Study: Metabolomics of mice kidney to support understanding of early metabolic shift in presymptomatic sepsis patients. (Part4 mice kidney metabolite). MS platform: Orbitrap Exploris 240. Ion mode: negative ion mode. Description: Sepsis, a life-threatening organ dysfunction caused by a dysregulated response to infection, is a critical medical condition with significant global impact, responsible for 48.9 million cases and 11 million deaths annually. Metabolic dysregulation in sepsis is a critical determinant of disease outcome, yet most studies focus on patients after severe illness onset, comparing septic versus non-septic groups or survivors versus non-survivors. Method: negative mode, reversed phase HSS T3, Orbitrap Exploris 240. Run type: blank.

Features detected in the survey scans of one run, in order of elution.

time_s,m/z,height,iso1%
295,102.934,6.5e4,-
297,257.819,8.8e4,-
298,223.840,3.7e4,-
299,321.872,3.0e4,-
299,599.717,2.7e4,-
300,494.790,8.8e4,-
300,257.914,6.9e4,-
300,267.848,4.4e4,-
302,229.902,4.8e4,-
302,103.040,4.6e4,-
302,227.905,6.1e4,-
304,182.897,9.0e4,-
305,247.962,4.3e4,-
306,289.934,4.8e4,-
306,179.842,3.1e4,-
306,420.841,2.8e4,-
308,133.907,9.9e4,-
308,203.844,4.5e4,-
308,340.854,3.6e4,-
309,255.822,9.4e4,-
310,185.884,3.9e4,-
312,165.844,1.0e5,-
312,123.878,1.0e5,-
312,101.934,8.3e4,-
312,163.897,5.6e4,-
312,309.856,5.6e4,-
312,115.921,5.3e4,-
312,121.905,4.9e4,-
312,98.939,3.7e4,-
312,159.897,3.7e4,-
312,275.824,2.9e4,-
312,660.710,2.9e4,-
312,210.884,4.4e4,-
313,102.934,6.6e4,-
313,285.909,3.9e4,-
314,256.955,8.5e4,-
314,143.865,2.9e4,-
314,252.830,2.5e4,-
316,184.856,3.3e4,-
317,228.846,1.3e5,-
317,230.843,9.1e4,-
317,203.886,7.9e4,-
317,279.905,6.0e4,-
317,134.895,4.2e4,-
317,130.937,3.8e4,-
317,142.914,3.7e4,-
317,211.831,3.4e4,-
317,99.926,3.2e4,-
317,177.845,3.2e4,-
317,218.817,2.7e4,-
318,199.805,8.8e4,-
318,150.876,4.4e4,-
319,183.848,1.1e5,-
319,185.845,7.7e4,-
319,238.858,5.4e4,-
319,240.855,3.9e4,-
319,318.798,3.5e4,-
319,214.867,2.7e4,-
320,231.871,9.1e4,-
320,197.890,8.3e4,-
320,328.828,5.7e4,-
320,298.835,3.3e4,-
321,218.868,2.8e4,-
322,275.880,5.4e4,-
322,269.877,2.9e4,-
323,533.774,5.3e4,52
323,169.925,5.0e4,-
323,232.859,3.2e4,-
323,123.902,1.3e5,-
323,482.790,5.9e4,-
323,554.720,5.2e4,27
323,521.774,4.9e4,33
323,335.862,4.2e4,-
323,349.836,3.9e4,-
323,259.816,3.5e4,-
323,466.817,3.5e4,-
323,654.720,2.7e4,-
323,262.858,2.6e4,-
325,201.889,1.3e5,-
325,224.895,7.3e4,-
325,159.896,3.4e4,-
325,253.919,3.0e4,-
325,220.814,2.7e4,-
326,157.899,6.3e4,-
326,185.875,5.4e4,-
326,273.827,2.7e4,-
326,170.833,1.1e5,-
326,265.851,7.1e4,-
326,316.801,5.4e4,-
326,297.827,5.3e4,-
326,325.833,2.8e4,-
327,248.887,6.2e4,-
327,203.906,4.5e4,-
327,375.843,3.4e4,-
327,159.916,3.2e4,-
327,219.951,2.6e4,-
328,242.852,4.0e4,-
328,404.846,3.5e4,-
328,213.915,8.8e4,-
328,320.886,8.1e4,-
328,308.865,7.0e4,-
328,234.924,5.7e4,-
328,233.861,4.6e4,-
328,174.829,3.2e4,-
329,168.836,8.1e4,-
329,192.993,8.0e4,-
329,243.890,5.5e4,-
329,408.789,2.7e4,-
330,349.868,8.9e4,23
330,89.941,2.6e4,-
330,335.043,1.1e5,-
330,766.040,9.0e4,47
330,429.977,8.5e4,23
330,299.919,7.7e4,-
330,265.023,6.8e4,-
330,503.152,6.7e4,-
330,361.070,5.4e4,-
330,556.166,5.0e4,-
330,550.130,4.9e4,-
330,454.027,4.5e4,-
330,334.097,4.4e4,-
330,271.059,4.3e4,-
330,507.164,4.2e4,-
330,560.166,4.0e4,-
330,199.007,3.8e4,-
330,448.010,3.8e4,-
330,659.093,3.7e4,-
330,260.096,2.8e4,-
330,180.034,2.5e4,-
331,305.989,1.3e5,-
331,229.937,1.3e5,-
331,262.018,1.3e5,-
331,591.107,1.2e5,27
331,255.044,1.2e5,-
331,458.153,1.2e5,-
331,302.080,1.1e5,-
331,143.952,1.0e5,-
331,288.091,1.0e5,-
331,316.057,1.0e5,-
331,718.230,9.8e4,-
331,185.947,9.4e4,-
331,449.171,9.1e4,-
331,301.989,9.0e4,-
331,175.942,8.6e4,-
331,272.047,8.2e4,-
331,189.940,8.2e4,-
331,306.028,8.0e4,-
331,432.144,8.0e4,-
331,141.936,6.6e4,-
331,462.165,6.5e4,-
331,186.934,6.5e4,-
331,290.057,6.4e4,-
331,398.163,5.5e4,-
331,398.183,5.4e4,-
331,581.150,5.3e4,-
331,203.074,5.3e4,-
331,191.020,5.2e4,-
331,203.087,4.9e4,-
331,201.071,4.7e4,-
331,482.142,4.7e4,-
331,168.989,4.6e4,-
331,346.007,4.6e4,-
331,316.018,4.5e4,-
331,392.146,4.5e4,-
331,320.013,4.2e4,-
331,142.944,4.1e4,-
331,529.208,3.0e4,-
331,439.145,2.9e4,-
331,763.227,2.8e4,-
331,340.008,2.8e4,-
331,447.989,2.5e4,-
331,543.971,2.5e4,-
332,390.149,1.3e5,-
332,684.278,9.6e4,-
332,433.133,9.4e4,-
332,399.172,8.6e4,-
332,295.999,6.2e4,-
332,241.083,5.9e4,-
332,508.009,4.7e4,-
332,493.994,3.8e4,-
332,344.007,3.0e4,-
332,548.132,1.3e5,25
332,557.154,1.2e5,-
332,322.998,8.0e4,-
332,325.014,8.0e4,-
332,511.149,7.2e4,-
332,378.007,6.9e4,-
332,441.166,5.1e4,-
332,473.988,4.7e4,-
332,453.953,4.6e4,-
332,277.060,3.7e4,-
332,341.835,2.9e4,-
333,431.037,1.2e5,-
333,355.076,9.7e4,-
333,375.003,7.6e4,-
333,339.838,6.4e4,-
333,210.950,4.2e4,-
333,531.970,3.8e4,-
333,609.914,3.6e4,-
333,580.911,3.3e4,-
334,256.955,1.3e5,-
334,153.900,1.2e5,-
334,168.836,1.2e5,-
334,238.858,1.0e5,-
334,172.830,1.0e5,-
334,134.988,9.0e4,-
334,240.855,8.1e4,-
334,257.913,6.5e4,-
334,136.872,4.1e4,-
334,130.875,3.5e4,-
334,151.884,3.1e4,-
334,228.960,3.0e4,-
335,259.816,3.8e4,-
336,177.845,2.8e4,-
337,257.819,9.6e4,-
337,163.941,7.0e4,-
338,285.853,6.2e4,-
338,275.918,3.5e4,-
339,223.902,9.3e4,-
339,220.909,2.5e4,-
339,465.787,8.6e4,-
339,203.844,4.6e4,-
340,187.873,1.2e5,-
340,213.873,9.3e4,-
340,210.879,4.3e4,-
340,217.871,2.5e4,-
341,185.884,4.1e4,-
341,317.973,3.5e4,-
342,255.822,9.4e4,-
343,123.878,9.9e4,-
343,199.805,9.0e4,-
343,199.899,8.7e4,-
343,189.870,7.8e4,-
343,242.887,6.6e4,-
343,267.848,5.2e4,-
343,265.890,4.3e4,-
343,179.842,3.0e4,-
344,218.868,3.6e4,-
344,280.825,2.7e4,-
344,220.845,2.7e4,-
347,143.884,5.4e4,-
347,155.909,2.7e4,-
347,498.785,4.3e4,-
347,285.909,3.5e4,-
347,129.056,3.5e4,-
347,657.716,3.4e4,-
347,509.797,2.8e4,-
348,102.934,6.5e4,-
348,179.936,5.7e4,-
348,455.787,3.1e4,-
348,599.717,2.8e4,-
349,231.871,9.8e4,-
350,232.859,2.9e4,-
352,309.856,3.9e4,-
352,500.784,3.3e4,-
352,169.907,3.3e4,-
352,656.715,1.1e5,-
352,511.793,1.0e5,25
352,453.786,7.0e4,-
352,153.913,7.0e4,-
352,98.907,5.0e4,-
352,611.717,4.4e4,-
352,244.884,3.2e4,-
352,654.720,2.9e4,-
353,145.881,3.9e4,-
354,496.790,4.0e4,-
354,344.866,2.7e4,-
356,143.865,3.5e4,-
357,226.900,5.4e4,-
357,227.879,2.5e4,-
357,263.866,3.3e4,-
358,212.882,4.4e4,-
359,466.793,3.7e4,-
359,133.907,1.0e5,-
359,275.824,3.2e4,-
359,255.861,2.6e4,-
361,138.860,2.5e4,-
364,121.905,3.6e4,-
364,216.870,3.6e4,-
366,275.880,5.3e4,-
366,185.875,7.6e4,22
367,622.707,2.7e4,-
367,201.802,2.6e4,-
368,242.852,6.0e4,-
368,223.840,4.3e4,-
368,187.842,3.9e4,-
368,171.012,3.1e4,-
369,141.868,5.9e4,-
369,297.827,6.6e4,-
369,318.798,5.1e4,-
371,218.817,4.1e4,-
371,273.827,3.7e4,-
371,165.844,1.1e5,-
371,283.856,9.6e4,-
371,134.895,6.3e4,-
371,243.033,4.8e4,-
371,195.904,2.9e4,-
371,159.860,2.6e4,-
372,145.051,3.0e4,-
373,189.858,1.1e5,-
373,174.829,4.6e4,-
373,158.847,3.6e4,-
373,214.880,3.2e4,-
373,199.887,4.5e4,-
374,246.965,3.9e4,-
374,278.828,2.9e4,-
375,265.851,7.1e4,-
375,161.894,3.5e4,-
378,291.885,1.0e5,-
378,303.913,9.5e4,-
378,302.913,3.0e4,-
378,293.884,1.1e5,-
378,282.989,2.7e4,-
378,474.760,2.5e4,-
379,122.894,7.8e4,-
379,269.877,5.2e4,-
379,295.881,4.2e4,-
379,128.871,3.3e4,-
379,176.875,2.6e4,-
380,157.863,3.9e4,-
380,184.878,2.7e4,-
381,210.867,6.0e4,-
381,121.029,2.6e4,-
382,197.890,1.2e5,-
382,308.864,6.0e4,-
382,165.019,4.9e4,-
382,195.837,2.8e4,-
383,316.801,8.3e4,-
383,159.869,5.4e4,-
383,298.835,3.9e4,-
383,218.868,3.2e4,-
383,252.830,3.1e4,-
383,217.851,2.8e4,-
383,171.879,5.2e4,-
384,191.932,3.2e4,-
386,230.843,1.3e5,-
387,173.876,3.6e4,-
387,199.851,2.9e4,-
387,124.891,2.8e4,-
387,237.931,2.6e4,-
387,213.964,7.9e4,-
389,305.952,3.6e4,-
389,271.835,3.2e4,-
389,307.949,3.1e4,-
389,248.849,2.5e4,-
389,269.975,6.8e4,-
389,222.985,2.8e4,-
389,394.817,2.6e4,-
391,257.049,6.5e4,-
391,271.167,6.4e4,-
391,211.831,3.3e4,-
392,180.879,3.4e4,-
392,200.851,2.7e4,-
392,671.343,3.8e4,-
392,252.881,2.6e4,-
393,102.934,4.8e4,-
393,410.812,2.8e4,-
394,232.840,3.2e4,-
394,269.838,3.1e4,-
394,536.805,2.7e4,-
394,186.853,3.9e4,-
394,195.855,3.6e4,-
394,500.784,2.8e4,-
395,176.906,2.7e4,-
395,216.883,2.6e4,-
396,303.926,3.2e4,-
397,214.867,8.5e4,-
397,121.905,6.7e4,-
397,216.864,5.4e4,-
397,220.814,4.5e4,-
398,293.897,2.6e4,-
399,191.860,5.7e4,-
399,150.877,6.9e4,-
399,102.933,4.9e4,-
399,159.066,3.5e4,-
399,153.869,2.8e4,-
400,193.839,5.9e4,-
400,191.843,4.9e4,-
400,159.879,3.0e4,-
400,176.979,2.8e4,-
401,265.877,3.3e4,-
401,279.866,3.2e4,-
401,134.895,8.3e4,-
401,193.858,5.5e4,-
401,184.856,5.0e4,-
401,281.903,4.2e4,-
401,126.874,4.1e4,-
401,180.905,4.0e4,-
401,120.908,2.7e4,-
401,505.801,2.7e4,-
402,157.899,1.3e5,-
402,159.897,8.7e4,-
402,102.934,6.2e4,-
402,165.933,2.6e4,-
403,235.858,1.1e5,-
403,271.874,3.1e4,-
403,274.960,2.9e4,-
403,134.875,3.7e4,-
404,240.872,7.2e4,-
404,331.907,5.6e4,-
